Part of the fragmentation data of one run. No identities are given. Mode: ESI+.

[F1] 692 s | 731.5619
'123.089': 25 / '147.089': 37 / '149.104': 25 / '161.107': 30 / '349.189': 875 / '350.192': 199 / '351.200': 26 / '381.346': 69 / '382.353': 29 / '383.362': 44 / '428.367': 312 / '429.369': 94 / '603.464': 26 / '728.527': 26 / '728.595': 78 / '729.547': 43 / '729.604': 55 / '731.561': 1000

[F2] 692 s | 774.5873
'104.076': 296 / '132.074': 136 / '145.971': 20 / '163.985': 112 / '178.086': 26 / '307.287': 32 / '463.220': 38 / '633.521': 65 / '634.524': 20 / '731.500': 163 / '732.502': 73 / '733.513': 25 / '771.589': 84 / '772.574': 944 / '773.068': 90 / '774.590': 1000

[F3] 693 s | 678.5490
'136.045': 23 / '165.067': 18 / '331.252': 15 / '358.299': 176 / '359.297': 44 / '360.310': 21 / '361.228': 15 / '422.300': 451 / '423.302': 129 / '424.300': 26 / '614.548': 248 / '615.554': 105 / '616.554': 30 / '617.472': 33 / '675.528': 26 / '675.601': 23 / '676.549': 95 / '678.549': 1000

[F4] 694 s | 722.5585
'104.075': 171 / '105.080': 12 / '132.075': 43 / '135.092': 16 / '178.085': 24 / '184.051': 12 / '196.078': 11 / '277.165': 13 / '342.204': 12 / '438.291': 13 / '466.322': 14 / '490.348': 12 / '491.343': 12 / '685.437': 70 / '718.559': 15 / '719.563': 116 / '720.571': 64 / '722.560': 1000

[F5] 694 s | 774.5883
'104.076': 319 / '105.078': 35 / '120.937': 81 / '132.075': 149 / '163.984': 110 / '178.085': 27 / '307.291': 30 / '444.327': 26 / '463.220': 56 / '611.536': 31 / '633.520': 78 / '634.524': 46 / '731.499': 181 / '732.506': 109 / '771.607': 73 / '772.575': 968 / '773.066': 59 / '774.591': 1000

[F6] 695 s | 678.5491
'84.995': 68 / '165.066': 49 / '220.149': 24 / '358.298': 107 / '359.298': 35 / '422.301': 362 / '423.302': 90 / '424.295': 31 / '541.462': 48 / '542.457': 28 / '614.548': 218 / '615.556': 113 / '616.559': 26 / '617.473': 117 / '618.480': 35 / '675.518': 38 / '676.550': 145 / '678.550': 1000

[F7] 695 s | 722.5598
'99.011': 14 / '104.076': 222 / '105.079': 28 / '132.075': 98 / '169.025': 20 / '178.084': 26 / '223.077': 20 / '359.294': 14 / '438.287': 40 / '463.294': 30 / '464.307': 15 / '467.321': 16 / '551.502': 16 / '685.441': 49 / '686.436': 21 / '719.548': 219 / '720.554': 172 / '722.560': 1000

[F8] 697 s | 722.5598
'104.075': 190 / '132.074': 98 / '169.023': 36 / '178.087': 31 / '223.085': 18 / '239.220': 24 / '341.197': 24 / '438.302': 17 / '463.299': 71 / '464.302': 51 / '663.454': 19 / '665.473': 39 / '685.440': 62 / '686.443': 22 / '719.435': 19 / '719.548': 395 / '720.555': 185 / '722.561': 1000

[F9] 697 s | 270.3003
'91.025': 20 / '97.070': 24 / '142.131': 27 / '184.190': 18 / '186.199': 258 / '187.200': 35 / '199.128': 21 / '226.235': 202 / '254.230': 31 / '268.244': 36 / '270.300': 1000

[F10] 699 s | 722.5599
'104.076': 208 / '132.075': 71 / '169.023': 75 / '178.086': 32 / '311.133': 20 / '438.297': 27 / '463.299': 141 / '464.304': 45 / '485.398': 16 / '551.501': 48 / '552.506': 30 / '573.481': 75 / '574.480': 41 / '685.440': 47 / '719.545': 811 / '720.550': 476 / '722.561': 1000

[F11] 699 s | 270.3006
'97.071': 23 / '102.097': 25 / '184.184': 35 / '186.200': 429 / '187.201': 25 / '226.235': 251 / '254.234': 28 / '268.242': 34 / '270.300': 1000

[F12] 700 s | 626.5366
'84.995': 189 / '99.012': 87 / '109.072': 15 / '144.075': 40 / '191.157': 27 / '209.169': 22 / '239.222': 24 / '257.232': 32 / '261.094': 20 / '311.208': 151 / '312.217': 31 / '370.281': 28 / '371.246': 26 / '567.458': 15 / '623.029': 53 / '624.031': 25 / '624.522': 42 / '626.536': 1000

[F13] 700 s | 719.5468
'95.054': 34 / '104.075': 107 / '161.109': 19 / '169.025': 92 / '311.132': 24 / '397.339': 30 / '428.368': 59 / '441.312': 31 / '463.300': 155 / '464.301': 69 / '551.502': 47 / '552.510': 35 / '573.482': 49 / '589.446': 29 / '590.451': 25 / '716.614': 60 / '717.600': 43 / '719.545': 1000

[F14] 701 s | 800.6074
'104.076': 216 / '105.079': 13 / '132.074': 86 / '133.077': 10 / '167.954': 5 / '178.084': 17 / '184.051': 7 / '452.355': 6 / '472.358': 15 / '544.354': 7 / '738.503': 14 / '797.533': 19 / '797.642': 10 / '798.590': 37 / '800.607': 1000

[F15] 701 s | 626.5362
'84.994': 98 / '99.012': 62 / '121.072': 12 / '144.075': 50 / '149.105': 16 / '191.159': 45 / '209.171': 49 / '239.221': 26 / '257.230': 22 / '261.097': 13 / '311.209': 126 / '312.213': 40 / '321.320': 17 / '370.285': 24 / '623.032': 54 / '624.030': 21 / '624.523': 42 / '626.535': 1000

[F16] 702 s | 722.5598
'104.076': 159 / '105.081': 19 / '132.075': 70 / '133.077': 23 / '178.086': 24 / '311.135': 46 / '463.294': 50 / '463.349': 40 / '464.302': 25 / '464.350': 20 / '466.308': 20 / '551.502': 21 / '590.546': 43 / '685.436': 81 / '686.445': 20 / '719.544': 316 / '720.553': 188 / '722.559': 1000

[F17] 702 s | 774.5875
'104.076': 345 / '120.939': 52 / '132.074': 146 / '133.078': 26 / '163.984': 129 / '178.082': 49 / '307.286': 24 / '363.203': 26 / '463.227': 37 / '633.520': 75 / '634.530': 33 / '651.541': 38 / '731.504': 186 / '732.504': 77 / '771.597': 84 / '772.575': 809 / '773.075': 96 / '774.589': 1000

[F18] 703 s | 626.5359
'84.994': 184 / '95.054': 26 / '99.013': 74 / '109.069': 28 / '135.089': 19 / '144.075': 43 / '157.024': 27 / '191.157': 18 / '209.171': 43 / '239.223': 21 / '257.234': 21 / '311.209': 120 / '312.212': 39 / '370.287': 28 / '623.034': 64 / '624.037': 29 / '624.517': 30 / '626.537': 1000

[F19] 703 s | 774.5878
'95.052': 24 / '104.075': 312 / '120.936': 53 / '132.075': 92 / '163.986': 58 / '184.052': 23 / '307.284': 25 / '308.297': 21 / '363.203': 37 / '373.271': 29 / '633.522': 63 / '634.529': 32 / '731.506': 164 / '732.505': 80 / '771.613': 117 / '772.577': 858 / '773.068': 133 / '774.592': 1000

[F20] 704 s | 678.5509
'84.995': 38 / '165.066': 44 / '293.124': 647 / '294.126': 131 / '295.132': 37 / '358.303': 50 / '360.308': 43 / '422.303': 97 / '423.303': 45 / '614.551': 385 / '615.553': 182 / '616.559': 47 / '617.472': 149 / '618.482': 60 / '675.500': 526 / '676.501': 260 / '676.550': 266 / '678.553': 1000

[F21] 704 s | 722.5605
'104.076': 183 / '105.080': 29 / '132.074': 119 / '215.165': 16 / '223.075': 14 / '311.136': 17 / '337.151': 13 / '383.370': 16 / '463.301': 17 / '463.351': 33 / '663.452': 12 / '685.440': 110 / '686.441': 20 / '719.561': 74 / '720.495': 17 / '720.567': 61 / '720.626': 24 / '722.560': 1000

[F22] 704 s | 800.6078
'86.063': 10 / '104.076': 218 / '105.079': 23 / '132.075': 78 / '133.080': 5 / '178.084': 11 / '355.180': 11 / '472.365': 7 / '544.359': 6 / '603.463': 9 / '733.554': 7 / '738.501': 16 / '797.525': 24 / '797.641': 11 / '798.526': 7 / '798.591': 32 / '800.608': 1000

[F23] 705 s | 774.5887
'104.075': 254 / '105.079': 39 / '132.074': 128 / '145.970': 51 / '163.985': 124 / '307.286': 37 / '363.204': 43 / '463.221': 26 / '611.538': 32 / '633.521': 89 / '634.521': 42 / '709.572': 27 / '731.501': 174 / '732.503': 79 / '771.609': 107 / '772.576': 813 / '773.068': 128 / '774.589': 1000

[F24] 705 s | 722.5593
'86.060': 15 / '104.075': 160 / '132.075': 98 / '178.084': 47 / '377.152': 15 / '463.285': 16 / '463.352': 37 / '464.361': 16 / '466.316': 26 / '472.359': 18 / '490.373': 16 / '658.537': 15 / '685.443': 99 / '686.440': 21 / '719.544': 60 / '720.549': 40 / '720.593': 38 / '722.559': 1000

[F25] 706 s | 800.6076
'86.064': 10 / '104.075': 210 / '105.080': 10 / '132.075': 117 / '133.077': 10 / '178.087': 24 / '355.177': 17 / '452.355': 9 / '472.356': 12 / '544.361': 8 / '733.564': 6 / '734.602': 5 / '738.507': 17 / '739.510': 8 / '797.535': 25 / '797.643': 10 / '798.590': 30 / '800.608': 1000

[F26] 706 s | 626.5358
'84.994': 157 / '99.012': 65 / '135.087': 12 / '144.074': 28 / '191.157': 21 / '209.172': 35 / '239.219': 14 / '241.122': 13 / '257.228': 15 / '311.209': 129 / '312.211': 28 / '321.314': 18 / '370.286': 27 / '623.033': 56 / '624.036': 28 / '624.535': 25 / '624.581': 20 / '626.536': 1000

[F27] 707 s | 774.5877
'104.075': 313 / '132.073': 96 / '163.984': 118 / '178.084': 30 / '185.055': 27 / '307.285': 29 / '363.206': 47 / '463.214': 29 / '633.522': 44 / '634.525': 29 / '709.565': 48 / '710.571': 28 / '731.502': 160 / '732.508': 68 / '771.596': 147 / '772.578': 783 / '773.071': 115 / '774.591': 1000

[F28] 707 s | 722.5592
'104.076': 158 / '132.075': 109 / '178.087': 27 / '221.096': 15 / '407.201': 14 / '419.304': 15 / '463.352': 70 / '464.348': 24 / '467.334': 14 / '470.317': 14 / '591.479': 19 / '661.478': 13 / '685.439': 96 / '686.436': 23 / '719.559': 45 / '720.511': 14 / '720.590': 24 / '722.557': 1000

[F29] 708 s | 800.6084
'72.994': 5 / '86.062': 6 / '104.076': 192 / '105.080': 16 / '132.075': 101 / '133.077': 9 / '178.086': 24 / '184.053': 7 / '355.176': 30 / '452.357': 15 / '472.361': 10 / '544.362': 12 / '738.496': 12 / '739.504': 7 / '797.538': 19 / '797.627': 11 / '798.589': 38 / '800.608': 1000

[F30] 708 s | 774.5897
'104.076': 279 / '109.069': 22 / '120.937': 30 / '132.074': 161 / '163.985': 71 / '178.083': 20 / '184.054': 20 / '363.205': 68 / '463.217': 33 / '518.344': 21 / '633.521': 57 / '709.561': 95 / '731.503': 155 / '732.501': 42 / '771.596': 169 / '772.577': 764 / '773.077': 142 / '774.591': 1000

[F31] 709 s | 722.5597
'95.051': 25 / '104.076': 257 / '105.076': 18 / '121.072': 21 / '132.075': 130 / '178.083': 23 / '184.053': 26 / '193.061': 22 / '409.221': 20 / '463.350': 62 / '464.348': 28 / '472.356': 22 / '658.575': 18 / '685.442': 94 / '686.442': 27 / '719.559': 59 / '720.579': 34 / '722.559': 1000

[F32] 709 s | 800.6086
'104.076': 197 / '105.079': 14 / '132.075': 99 / '178.084': 25 / '184.050': 8 / '355.177': 61 / '356.190': 6 / '472.358': 14 / '544.367': 13 / '733.566': 5 / '738.497': 13 / '739.507': 7 / '797.534': 20 / '797.587': 10 / '797.631': 10 / '797.710': 5 / '798.591': 25 / '800.608': 1000

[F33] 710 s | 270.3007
'85.071': 35 / '91.020': 32 / '97.069': 43 / '105.041': 29 / '186.200': 284 / '187.205': 68 / '226.235': 287 / '227.239': 41 / '230.121': 41 / '254.230': 41 / '268.245': 57 / '270.300': 1000

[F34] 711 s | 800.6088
'86.062': 8 / '104.076': 215 / '105.078': 15 / '132.074': 73 / '133.078': 8 / '178.084': 31 / '184.053': 7 / '355.179': 38 / '472.358': 11 / '544.367': 11 / '738.499': 19 / '739.506': 7 / '796.524': 9 / '797.526': 18 / '797.598': 9 / '797.646': 12 / '798.594': 33 / '800.608': 1000

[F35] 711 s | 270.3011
'83.049': 57 / '97.071': 28 / '184.185': 32 / '186.200': 344 / '187.202': 37 / '226.235': 258 / '227.235': 30 / '254.229': 36 / '268.251': 83 / '270.301': 1000

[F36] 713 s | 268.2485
'83.050': 279 / '86.063': 136 / '95.052': 177 / '97.071': 134 / '170.165': 126 / '186.202': 1000 / '224.218': 127 / '226.235': 846

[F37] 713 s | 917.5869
'551.265': 88 / '578.247': 93 / '579.256': 174 / '590.252': 72 / '607.246': 85 / '621.270': 1000 / '622.277': 311 / '623.277': 115 / '638.273': 190 / '639.282': 802 / '640.285': 335 / '641.286': 66 / '899.571': 216 / '900.571': 119 / '901.587': 138 / '913.688': 67 / '915.674': 122 / '917.588': 854

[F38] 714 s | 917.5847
'551.269': 65 / '552.264': 58 / '565.243': 62 / '579.259': 212 / '580.270': 79 / '589.246': 56 / '591.262': 78 / '597.446': 72 / '621.271': 885 / '622.272': 230 / '623.265': 82 / '638.275': 135 / '639.280': 837 / '640.284': 295 / '641.292': 77 / '899.575': 179 / '900.575': 152 / '917.588': 1000

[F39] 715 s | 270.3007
'102.098': 41 / '148.065': 27 / '156.157': 22 / '158.172': 29 / '184.182': 24 / '186.200': 257 / '187.204': 48 / '226.234': 248 / '227.240': 23 / '270.301': 1000

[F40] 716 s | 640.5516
'84.995': 130 / '95.053': 15 / '97.070': 11 / '99.013': 14 / '144.076': 36 / '171.043': 16 / '177.141': 42 / '195.152': 58 / '261.095': 18 / '267.253': 25 / '285.267': 27 / '286.268': 12 / '295.178': 22 / '297.194': 222 / '298.196': 45 / '356.264': 19 / '638.535': 98 / '640.551': 1000

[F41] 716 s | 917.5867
'309.266': 52 / '551.264': 121 / '579.256': 163 / '580.271': 73 / '591.256': 101 / '592.271': 53 / '607.253': 81 / '621.268': 492 / '622.278': 284 / '623.254': 108 / '638.276': 108 / '639.283': 725 / '640.282': 393 / '641.286': 72 / '885.554': 144 / '899.574': 118 / '915.670': 117 / '917.583': 1000

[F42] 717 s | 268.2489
'69.031': 116 / '83.050': 133 / '85.065': 197 / '111.086': 101 / '114.097': 105 / '147.088': 94 / '186.200': 729 / '209.061': 113 / '224.222': 126 / '226.234': 1000 / '268.249': 373

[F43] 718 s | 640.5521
'81.034': 11 / '84.995': 117 / '85.067': 11 / '97.070': 10 / '111.086': 12 / '135.089': 10 / '144.077': 28 / '177.142': 55 / '195.156': 69 / '261.091': 10 / '267.255': 34 / '285.264': 45 / '295.176': 20 / '297.193': 222 / '298.196': 52 / '356.267': 10 / '638.540': 101 / '640.551': 1000

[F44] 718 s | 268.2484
'83.051': 92 / '95.053': 138 / '100.079': 96 / '158.164': 93 / '186.199': 743 / '187.205': 93 / '224.223': 75 / '226.235': 1000 / '227.237': 152 / '268.247': 158

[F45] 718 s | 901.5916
'531.234': 138 / '559.234': 89 / '563.268': 231 / '564.263': 123 / '590.252': 68 / '591.258': 1000 / '592.260': 384 / '593.270': 88 / '622.277': 273 / '623.284': 787 / '624.291': 222 / '625.299': 91 / '869.562': 248 / '870.564': 107 / '871.567': 58 / '898.677': 65 / '899.679': 83 / '901.591': 750

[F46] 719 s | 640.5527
'84.995': 123 / '95.052': 20 / '97.069': 18 / '109.070': 15 / '111.086': 14 / '121.072': 11 / '144.075': 33 / '177.140': 47 / '178.145': 12 / '195.154': 63 / '267.251': 31 / '285.264': 31 / '295.178': 15 / '297.194': 230 / '298.197': 46 / '356.270': 22 / '638.537': 82 / '640.552': 1000

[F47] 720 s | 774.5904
'95.054': 18 / '104.076': 264 / '105.081': 22 / '120.937': 66 / '132.075': 87 / '163.984': 104 / '184.051': 25 / '463.212': 55 / '633.526': 46 / '634.527': 31 / '731.500': 163 / '732.504': 55 / '733.508': 24 / '771.419': 16 / '771.628': 58 / '772.575': 530 / '773.072': 76 / '774.590': 1000

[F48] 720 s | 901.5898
'531.230': 93 / '559.234': 82 / '563.263': 157 / '575.265': 45 / '591.260': 1000 / '592.259': 428 / '593.272': 49 / '622.281': 192 / '623.284': 575 / '624.293': 149 / '625.283': 82 / '869.565': 160 / '870.575': 109 / '897.673': 73 / '898.668': 70 / '899.657': 67 / '899.692': 67 / '901.589': 567

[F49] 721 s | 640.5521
'84.995': 137 / '97.069': 16 / '109.070': 21 / '111.086': 20 / '121.072': 16 / '123.088': 19 / '144.076': 25 / '177.142': 51 / '195.154': 62 / '196.156': 16 / '267.253': 27 / '285.265': 31 / '295.176': 22 / '297.193': 223 / '298.198': 36 / '356.271': 17 / '638.535': 87 / '640.551': 1000

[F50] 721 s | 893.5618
'539.240': 1000 / '540.242': 353 / '541.240': 69 / '583.231': 44 / '584.237': 26 / '614.254': 48 / '615.258': 380 / '616.259': 147 / '617.257': 43 / '763.513': 43 / '764.522': 46 / '822.586': 24 / '893.561': 488

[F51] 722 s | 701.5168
'84.996': 22 / '95.054': 21 / '144.077': 33 / '293.122': 995 / '294.126': 140 / '295.127': 27 / '317.162': 96 / '318.164': 27 / '321.156': 22 / '444.302': 24 / '446.326': 32 / '644.566': 33 / '699.535': 116 / '701.514': 1000

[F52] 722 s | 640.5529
'81.036': 11 / '83.050': 12 / '84.994': 114 / '95.054': 20 / '97.069': 16 / '144.077': 33 / '171.041': 13 / '177.141': 46 / '195.154': 55 / '196.158': 12 / '267.254': 32 / '285.266': 29 / '295.181': 11 / '297.192': 183 / '298.197': 43 / '356.270': 19 / '638.535': 73 / '640.551': 1000

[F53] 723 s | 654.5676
'84.995': 153 / '97.068': 18 / '109.070': 24 / '135.090': 18 / '144.077': 61 / '157.024': 22 / '165.139': 27 / '189.141': 18 / '207.153': 23 / '237.206': 24 / '239.219': 37 / '311.207': 18 / '339.242': 121 / '340.244': 44 / '593.490': 18 / '651.540': 26 / '652.551': 575 / '654.567': 1000

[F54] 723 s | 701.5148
'293.122': 991 / '294.126': 157 / '317.159': 101 / '318.163': 21 / '446.317': 32 / '698.597': 21 / '699.536': 97 / '701.514': 1000

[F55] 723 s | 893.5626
'539.239': 1000 / '540.240': 370 / '541.245': 62 / '571.260': 23 / '583.230': 36 / '614.249': 48 / '615.255': 362 / '616.260': 134 / '617.260': 53 / '763.516': 108 / '764.530': 69 / '765.523': 21 / '822.596': 28 / '823.601': 47 / '889.657': 25 / '893.561': 534

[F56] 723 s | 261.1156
'103.023': 90 / '137.029': 46 / '161.075': 41 / '261.115': 1000

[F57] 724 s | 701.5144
'293.123': 1000 / '294.125': 155 / '295.132': 21 / '317.161': 100 / '318.162': 22 / '699.536': 65 / '701.515': 833

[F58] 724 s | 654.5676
'84.994': 169 / '109.068': 19 / '144.075': 19 / '157.024': 24 / '165.139': 25 / '207.157': 31 / '219.189': 27 / '237.203': 30 / '239.217': 31 / '255.142': 21 / '257.233': 44 / '283.175': 18 / '339.243': 92 / '340.247': 43 / '398.322': 22 / '651.539': 42 / '652.552': 610 / '654.568': 1000

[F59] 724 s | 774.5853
'104.076': 188 / '120.938': 114 / '132.075': 121 / '163.984': 248 / '184.054': 36 / '307.288': 61 / '445.265': 33 / '463.216': 99 / '611.543': 49 / '633.522': 153 / '634.523': 76 / '731.502': 341 / '732.504': 134 / '733.511': 57 / '771.594': 82 / '772.575': 416 / '773.071': 79 / '774.591': 1000

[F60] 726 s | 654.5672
'84.994': 165 / '95.053': 31 / '109.069': 25 / '144.076': 49 / '163.127': 22 / '219.192': 24 / '237.203': 26 / '239.219': 20 / '249.093': 20 / '257.234': 23 / '339.241': 105 / '340.243': 23 / '398.316': 30 / '593.489': 31 / '594.499': 28 / '651.539': 56 / '652.551': 491 / '654.567': 1000

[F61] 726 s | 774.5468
'104.076': 312 / '120.937': 257 / '132.075': 129 / '145.972': 81 / '163.984': 553 / '184.051': 114 / '307.288': 175 / '463.217': 239 / '611.541': 101 / '612.548': 62 / '633.523': 414 / '634.528': 152 / '635.526': 70 / '731.504': 1000 / '732.506': 505 / '733.512': 75 / '771.585': 75 / '772.574': 532

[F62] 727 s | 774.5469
'104.076': 320 / '120.937': 269 / '132.074': 131 / '145.972': 125 / '163.985': 663 / '184.052': 74 / '307.287': 204 / '463.214': 200 / '464.220': 74 / '611.540': 127 / '633.522': 297 / '634.525': 185 / '731.502': 874 / '732.503': 440 / '733.511': 127 / '771.585': 73 / '772.576': 367 / '774.553': 1000

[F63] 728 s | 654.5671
'84.994': 184 / '95.053': 23 / '123.088': 20 / '144.076': 39 / '149.107': 21 / '157.026': 28 / '165.138': 32 / '189.143': 31 / '237.205': 45 / '239.221': 22 / '257.232': 21 / '269.159': 20 / '339.244': 117 / '340.246': 21 / '593.485': 40 / '651.540': 36 / '652.552': 614 / '654.567': 1000

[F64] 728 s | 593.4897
'95.050': 20 / '107.058': 23 / '109.070': 14 / '119.056': 14 / '127.047': 14 / '149.105': 13 / '173.111': 11 / '185.112': 14 / '307.188': 17 / '309.207': 39 / '337.308': 11 / '356.381': 17 / '590.444': 11 / '590.548': 35 / '591.409': 14 / '591.502': 19 / '593.489': 1000

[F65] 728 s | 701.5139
'84.995': 51 / '109.071': 34 / '121.072': 38 / '161.108': 36 / '187.129': 31 / '293.123': 903 / '294.125': 106 / '317.162': 604 / '318.163': 124 / '319.175': 41 / '444.301': 82 / '446.320': 104 / '448.341': 38 / '644.558': 59 / '698.565': 55 / '698.616': 55 / '699.536': 792 / '701.515': 1000

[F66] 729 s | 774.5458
'104.076': 219 / '120.937': 264 / '132.075': 105 / '145.972': 122 / '163.984': 560 / '184.051': 174 / '307.287': 174 / '463.216': 214 / '464.220': 59 / '611.537': 138 / '633.523': 363 / '634.529': 143 / '731.503': 1000 / '732.506': 477 / '733.507': 134 / '771.606': 80 / '772.574': 259 / '774.554': 917

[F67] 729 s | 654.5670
'84.994': 167 / '144.075': 57 / '147.090': 22 / '189.142': 36 / '207.153': 29 / '219.191': 27 / '237.204': 25 / '239.220': 29 / '241.127': 28 / '255.143': 24 / '257.233': 47 / '283.178': 22 / '311.215': 28 / '339.243': 168 / '398.321': 43 / '651.544': 58 / '652.552': 759 / '654.566': 1000

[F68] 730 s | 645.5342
'121.073': 60 / '256.248': 44 / '262.238': 69 / '264.253': 823 / '265.257': 168 / '280.250': 336 / '281.253': 65 / '500.479': 94 / '502.495': 950 / '503.499': 372 / '504.504': 60 / '518.490': 100 / '519.497': 44 / '520.506': 1000 / '521.509': 355 / '522.513': 72 / '627.523': 42 / '642.557': 89

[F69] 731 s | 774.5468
'104.076': 385 / '120.938': 235 / '132.075': 167 / '145.971': 95 / '163.984': 598 / '184.051': 557 / '185.055': 124 / '186.056': 71 / '307.288': 147 / '308.290': 69 / '463.216': 205 / '611.539': 94 / '633.520': 447 / '634.526': 174 / '731.502': 1000 / '732.505': 454 / '733.508': 115 / '772.577': 267

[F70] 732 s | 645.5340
'121.073': 38 / '256.249': 47 / '262.237': 65 / '264.254': 834 / '265.257': 185 / '280.249': 349 / '281.252': 68 / '500.478': 117 / '501.481': 46 / '502.495': 940 / '503.498': 393 / '504.500': 61 / '518.490': 114 / '519.491': 44 / '520.506': 1000 / '521.509': 366 / '522.513': 65 / '627.521': 49

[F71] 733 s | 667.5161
'101.940': 27 / '129.975': 165 / '147.988': 904 / '158.940': 48 / '226.933': 81 / '502.494': 29 / '540.471': 94 / '541.477': 52 / '542.490': 730 / '543.492': 306 / '544.494': 43 / '558.481': 114 / '559.486': 43 / '560.499': 776 / '561.502': 296 / '562.506': 83 / '665.500': 118 / '667.516': 1000

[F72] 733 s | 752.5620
'133.073': 72 / '184.050': 63 / '203.158': 134 / '226.934': 68 / '269.211': 70 / '294.302': 107 / '307.287': 159 / '361.264': 1000 / '362.268': 263 / '392.285': 332 / '393.289': 63 / '546.253': 85 / '611.541': 118 / '612.544': 59 / '687.482': 98 / '689.499': 371 / '690.512': 70 / '749.576': 57

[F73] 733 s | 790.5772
'85.067': 22 / '86.063': 76 / '146.956': 267 / '158.938': 21 / '184.052': 108 / '226.933': 74 / '563.464': 50 / '564.468': 25 / '585.524': 154 / '586.527': 65 / '607.506': 330 / '608.509': 137 / '609.515': 33 / '731.502': 1000 / '732.505': 462 / '733.514': 126 / '734.513': 26 / '790.577': 621

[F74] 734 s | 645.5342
'135.090': 29 / '256.248': 36 / '262.238': 92 / '264.253': 731 / '265.257': 158 / '280.250': 315 / '281.253': 59 / '500.479': 146 / '501.482': 64 / '502.495': 886 / '503.498': 389 / '504.501': 47 / '518.490': 159 / '519.493': 59 / '520.505': 1000 / '521.508': 351 / '522.515': 88 / '627.523': 47

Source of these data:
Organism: Sarcophyton glaucum
Mass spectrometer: maXis
Setting: marine, 5-30 m depth
Extract: dichloromethane-methanol (1:1)
Method: C18 reverse phase, ESI positive, maXis
Material: soft coral, dried
Title: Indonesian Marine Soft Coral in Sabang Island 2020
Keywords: Diterpenoid, Cembrane, Sabang Island
MassIVE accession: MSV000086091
